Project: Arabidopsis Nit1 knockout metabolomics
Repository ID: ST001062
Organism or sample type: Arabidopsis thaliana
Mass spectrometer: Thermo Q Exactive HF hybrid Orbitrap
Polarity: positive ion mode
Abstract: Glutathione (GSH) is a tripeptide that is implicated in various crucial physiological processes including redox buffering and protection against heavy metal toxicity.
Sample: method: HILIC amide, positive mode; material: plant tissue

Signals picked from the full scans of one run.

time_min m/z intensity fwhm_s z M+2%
2.12 182.081 7.3e5 6 - -
2.12 86.060 6.4e5 5 - -
2.12 308.113 6.1e5 4 - -
2.13 183.065 1.9e6 4 1 14
2.13 335.161 1.6e6 5 1 -
2.13 220.082 1.0e6 4 1 -
2.13 146.081 9.5e5 17 - -
2.13 241.107 7.3e5 3 - -
2.13 325.140 6.1e5 4 - -
2.14 364.197 3.8e6 4 1 -
2.14 369.191 3.7e6 5 1 -
2.14 90.055 5.9e5 6 - -
2.15 292.118 8.6e5 4 - -
2.15 223.133 6.6e5 6 - -
2.18 285.134 1.5e6 5 1 -
2.18 330.192 1.5e6 8 1 -
2.18 92.037 1.3e6 9 - -
2.18 323.089 9.0e5 4 - -
2.18 342.104 4.6e6 7 1 11
2.18 107.086 2.2e6 3 1 -
2.18 105.070 8.3e5 6 - -
2.19 165.128 4.9e6 5 1 -
2.19 155.154 4.8e6 2 1 -
2.19 189.128 3.2e6 6 1 -
2.19 183.138 2.5e6 5 1 -
2.19 147.117 1.9e6 5 1 -
2.19 180.087 1.8e6 5 1 -
2.19 425.158 1.8e6 5 1 -
2.19 149.096 1.7e6 4 1 -
2.19 123.081 1.5e6 5 - -
2.19 167.107 1.5e6 6 1 -
2.19 145.050 1.5e6 7 - -
2.19 480.159 1.4e6 9 1 -
2.19 127.039 1.0e6 8 - -
2.19 85.029 9.8e5 6 - -
2.19 409.184 8.7e5 4 1 -
2.19 350.181 7.8e5 7 - -
2.19 323.053 6.5e5 5 - -
2.19 123.044 6.5e5 5 - -
2.19 205.043 6.2e5 4 - -
2.19 163.060 6.1e5 5 - -
2.19 179.143 6.1e5 4 - -
2.19 109.065 5.8e5 8 - -
2.20 387.202 5.0e6 5 1 5
2.20 285.097 2.5e6 4 1 -
2.20 118.065 2.3e6 5 - -
2.20 192.105 1.2e6 4 - -
2.20 432.260 1.2e6 6 1 -
2.20 121.101 9.1e5 6 - -
2.20 205.071 8.5e5 5 - -
2.20 401.137 6.2e5 4 - -
2.21 151.075 6.5e5 6 - -
2.22 88.076 3.7e6 3 - -
2.22 399.152 2.7e6 5 1 -
2.22 136.062 2.0e6 4 - -
2.22 103.956 1.6e6 6 - -
2.22 479.151 9.2e5 9 - -
2.22 437.121 6.1e5 5 - -
2.23 404.156 2.2e6 7 - -
2.23 137.096 2.1e6 5 1 -
2.23 121.966 1.2e6 5 - -
2.23 207.102 1.1e6 5 - -
2.23 105.954 6.6e5 4 - -
2.23 339.119 5.4e5 6 - -
2.23 74.523 5.3e5 4 - -
2.23 243.086 8.4e5 4 - -
2.23 280.139 8.0e5 5 - -
2.24 133.101 2.9e6 5 1 -
2.24 310.132 2.1e6 5 1 6
2.24 131.053 1.4e6 5 - -
2.25 561.161 4.0e6 7 1 7
2.25 269.102 9.4e5 4 - -
2.25 148.079 9.0e5 5 - -
2.25 253.064 8.1e5 5 - -
2.25 366.213 6.3e5 6 - -
2.25 760.513 5.4e5 25 1 -
2.26 88.076 3.4e6 15 - -
2.27 224.077 4.8e6 26 1 -
2.27 359.170 3.1e6 4 1 -
2.27 400.107 3.1e6 5 1 -
2.27 242.087 2.4e6 47 - -
2.27 252.073 2.2e6 3 1 12
2.27 366.119 1.4e6 6 1 -
2.27 155.060 9.9e5 8 - -
2.27 227.128 8.9e5 4 - -
2.27 282.155 8.2e5 5 - -
2.27 286.129 6.3e5 4 - -
2.27 171.065 6.0e5 4 - -
2.27 571.473 5.5e5 25 - -
2.27 376.197 5.4e5 4 - -
2.28 319.150 1.1e6 5 1 -
2.30 167.154 1.5e6 2 1 -
2.30 214.102 5.4e5 10 - -
2.31 171.138 7.8e5 5 - -
2.31 266.160 5.3e5 5 - -
2.32 350.218 4.2e6 5 1 -
2.32 349.103 1.0e6 8 1 -
2.32 327.094 8.8e5 4 - -
2.33 130.065 2.1e6 3 - -
2.33 118.065 2.1e6 6 - -
2.33 399.142 1.6e6 7 1 -
2.35 122.097 1.1e6 39 1 -
2.36 291.083 9.7e5 5 - -
2.36 274.274 7.2e5 3 - -
2.36 419.068 6.6e5 7 - -
2.36 219.059 3.1e6 7 1 6
2.37 188.128 3.6e6 61 - -
2.37 370.096 2.9e6 7 - -
2.37 336.108 2.7e6 8 1 -
2.37 418.208 2.4e6 6 1 -
2.37 173.071 2.2e6 6 - -
2.37 146.060 1.8e6 6 1 -
2.37 381.112 1.8e6 7 1 -
2.37 355.103 1.6e6 6 1 -
2.37 91.054 1.5e6 5 1 -
2.37 239.128 1.5e6 6 1 -
2.37 188.092 1.0e6 5 - -
2.37 207.077 9.8e5 4 - -
2.37 170.081 9.0e5 4 - -
2.37 158.100 6.2e5 2 - -
2.37 120.066 5.9e5 8 - -
2.37 139.076 5.9e5 7 - -
2.37 127.050 5.7e5 4 - -
2.38 323.124 2.2e6 2 1 -
2.38 202.126 2.1e6 2 - -
2.38 306.098 1.4e6 2 - -
2.38 221.092 1.2e6 2 - -
2.38 149.030 7.0e5 5 - -
2.38 400.124 6.5e5 4 - -
2.38 408.052 5.8e5 7 - -
2.39 223.133 2.8e6 5 1 -
2.39 384.112 2.7e6 4 - -
2.39 389.057 2.6e6 5 1 10
2.39 354.101 2.2e6 5 - -
2.39 207.179 1.5e6 2 - -
2.39 274.141 1.2e6 4 - -
2.39 205.123 1.1e6 4 - -
2.39 184.061 1.1e6 12 - -
2.39 373.083 9.6e5 5 1 -
2.39 392.057 8.0e5 4 - -
2.39 350.124 7.9e5 4 - -
2.39 341.120 6.7e5 4 - -
2.39 320.113 6.4e5 5 - -
2.40 160.076 2.4e6 5 1 -
2.40 192.048 1.5e6 5 - -
2.40 162.037 8.4e5 5 - -
2.40 396.159 7.5e5 5 1 -
2.40 147.077 5.4e5 53 - -
2.41 97.029 1.6e6 11 - -
2.41 385.186 9.5e5 5 1 -
2.41 156.102 8.2e5 6 - -
2.41 402.213 5.7e5 4 - -
2.41 367.097 5.7e5 4 - -
2.42 183.065 3.3e6 8 1 -
2.42 118.065 2.4e6 5 - -
2.42 103.058 2.1e6 4 - -
2.42 354.134 6.9e5 8 1 -
2.44 214.080 5.6e5 2 - -
2.45 132.102 9.0e5 3 - -
2.46 239.092 4.2e6 6 1 -
2.46 116.144 2.4e6 4 1 -
2.46 85.029 9.4e5 3 - -
2.47 254.160 3.6e6 5 1 -
2.47 118.065 2.5e6 4 - -
2.47 119.053 2.2e6 1 - -
2.47 133.101 1.6e6 5 1 -
2.47 137.096 1.2e6 5 - -
2.47 257.102 1.1e6 6 - -
2.47 237.133 1.1e6 5 - -
2.47 316.139 1.1e6 9 1 -
2.47 330.104 8.2e5 4 - -
2.47 155.070 6.9e5 6 - -
2.47 275.089 5.4e5 3 - -
2.47 276.108 5.3e5 5 - -
2.48 146.981 3.1e6 37 - -
2.48 191.143 3.1e6 5 1 -
2.48 149.137 2.0e6 3 - -
2.48 117.037 8.8e5 4 - -
2.48 151.140 8.3e5 2 - -
2.48 163.060 8.1e5 6 - -
2.49 164.074 1.7e6 1 1 12
2.49 145.050 1.6e6 13 1 -
2.49 266.160 1.3e6 4 - -
2.50 223.054 1.1e6 5 - -
2.50 189.058 6.8e5 44 - -
2.51 164.074 4.3e6 2 1 5
2.51 431.393 3.7e6 2 1 -
2.51 388.200 1.8e6 5 1 -
2.51 271.166 1.4e6 15 - -
2.51 364.197 1.3e6 4 1 -
2.51 369.191 1.1e6 6 - -
2.51 101.060 1.0e6 4 - -
2.51 535.182 8.3e5 5 1 -
2.51 176.071 7.3e5 9 - -
2.52 209.154 2.2e6 12 1 -
2.52 104.046 1.4e6 1 - -
2.52 136.062 6.7e5 5 - -
2.52 285.134 6.2e5 5 - -
2.54 153.139 7.1e5 4 - -
2.55 180.087 1.2e6 13 - -
